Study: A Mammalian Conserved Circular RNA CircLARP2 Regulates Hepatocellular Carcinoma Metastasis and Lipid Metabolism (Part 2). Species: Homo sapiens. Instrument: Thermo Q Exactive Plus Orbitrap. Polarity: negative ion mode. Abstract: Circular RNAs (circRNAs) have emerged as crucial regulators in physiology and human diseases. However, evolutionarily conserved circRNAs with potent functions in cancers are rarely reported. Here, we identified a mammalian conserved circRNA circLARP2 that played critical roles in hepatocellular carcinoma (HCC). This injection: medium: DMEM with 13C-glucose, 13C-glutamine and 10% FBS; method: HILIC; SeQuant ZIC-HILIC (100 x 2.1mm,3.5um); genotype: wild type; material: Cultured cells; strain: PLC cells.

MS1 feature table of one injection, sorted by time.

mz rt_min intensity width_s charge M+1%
194.924 4.46 8.8e5 157 - -
429.301 4.46 3.8e5 2 1 25
148.939 4.46 2.7e5 134 - -
158.978 4.46 2.3e5 3 - -
374.327 4.46 4.7e5 2 1 30
118.927 4.46 4.4e5 3 - -
242.943 4.47 4.6e5 107 - -
314.270 4.47 3.3e5 2 1 29
158.892 4.48 2.2e5 94 - -
221.154 4.48 1.8e5 2 - -
534.861 4.49 1.9e5 39 - -
271.228 4.49 5.1e5 2 1 20
410.860 4.49 2.9e5 48 - -
165.041 4.50 4.3e5 2 - -
318.875 4.50 4.0e5 122 - -
293.212 4.50 5.7e5 2 1 22
482.837 4.50 4.2e5 54 - -
234.150 4.50 2.5e5 2 - -
498.263 4.51 2.9e5 2 1 29
223.841 4.52 5.1e5 74 - -
525.343 4.52 7.9e5 2 1 34
515.309 4.52 7.5e5 2 1 28
523.336 4.52 6.3e5 2 - -
484.364 4.52 6.2e5 2 1 34
527.350 4.52 5.6e5 2 1 17
512.299 4.52 5.0e5 2 1 23
522.333 4.52 4.9e5 2 - -
524.340 4.52 4.7e5 2 - -
521.329 4.52 3.3e5 2 - -
529.356 4.52 2.3e5 2 - -
520.326 4.53 3.0e5 2 - -
421.259 4.54 3.4e5 3 1 33
392.865 4.55 2.5e5 37 - -
274.885 4.56 3.7e5 88 1 12
454.850 4.56 1.9e5 73 - -
498.913 4.56 1.6e5 31 - -
324.877 4.57 2.2e5 44 - -
606.856 4.57 2.2e5 27 - -
310.931 4.57 2.2e5 74 - -
478.847 4.57 1.9e5 42 - -
118.927 4.57 3.8e5 1 - -
188.903 4.57 4.7e5 73 - -
215.921 4.57 4.0e5 45 - -
296.890 4.57 2.0e5 45 - -
484.832 4.57 1.7e5 54 - -
293.212 4.58 9.4e5 2 1 24
386.862 4.58 5.1e5 84 - -
668.841 4.58 2.6e5 31 - -
271.228 4.58 2.3e5 2 - -
510.883 4.59 3.2e5 28 - -
240.929 4.59 2.5e5 50 - -
131.944 4.59 9.1e5 68 1 9
520.910 4.59 8.6e5 24 - -
160.935 4.59 7.7e5 85 - -
532.866 4.59 5.6e5 37 - -
378.918 4.59 2.4e5 8 - -
602.849 4.59 1.8e5 27 - -
330.899 4.60 7.5e5 103 1 11
118.927 4.60 4.1e5 3 - -
442.894 4.60 3.8e5 33 - -
102.938 4.60 2.8e5 86 - -
578.871 4.60 2.5e5 21 - -
260.916 4.60 1.0e6 139 - -
588.898 4.60 5.9e5 23 1 11
656.885 4.60 2.9e5 16 - -
132.923 4.60 2.5e5 128 - -
132.942 4.60 2.5e5 96 - -
464.878 4.60 9.2e5 53 1 8
262.911 4.60 4.2e5 134 - -
600.854 4.60 4.0e5 36 - -
550.825 4.60 2.2e5 48 - -
353.927 4.60 1.7e5 44 - -
724.873 4.60 1.7e5 22 - -
498.263 4.61 4.8e5 2 1 32
411.254 4.61 2.0e5 2 - -
378.242 4.61 1.7e5 2 - -
501.273 4.61 2.2e5 2 1 22
126.930 4.61 1.7e5 22 - -
456.373 4.62 2.4e5 2 - -
522.354 4.62 2.0e5 2 - -
144.103 4.62 2.8e5 3 - -
524.360 4.62 2.5e5 2 1 26
454.367 4.62 2.0e5 2 - -
255.233 4.63 8.8e5 2 1 16
267.273 4.63 5.5e5 2 - -
265.266 4.63 4.8e5 2 1 25
269.280 4.63 3.8e5 2 - -
512.320 4.63 3.3e5 2 1 38
444.333 4.63 3.2e5 2 - -
263.260 4.63 3.1e5 2 - -
365.231 4.64 4.9e5 2 1 19
416.338 4.64 2.2e5 2 - -
345.243 4.64 2.0e5 5 1 27
321.243 4.66 8.9e5 4 1 20
421.260 4.66 2.3e5 2 - -
148.061 4.67 8.8e5 5 - -
118.927 4.67 4.3e5 4 - -
253.217 4.67 2.4e5 3 - -
619.346 4.67 2.2e5 2 1 64
548.349 4.67 8.7e5 2 - -
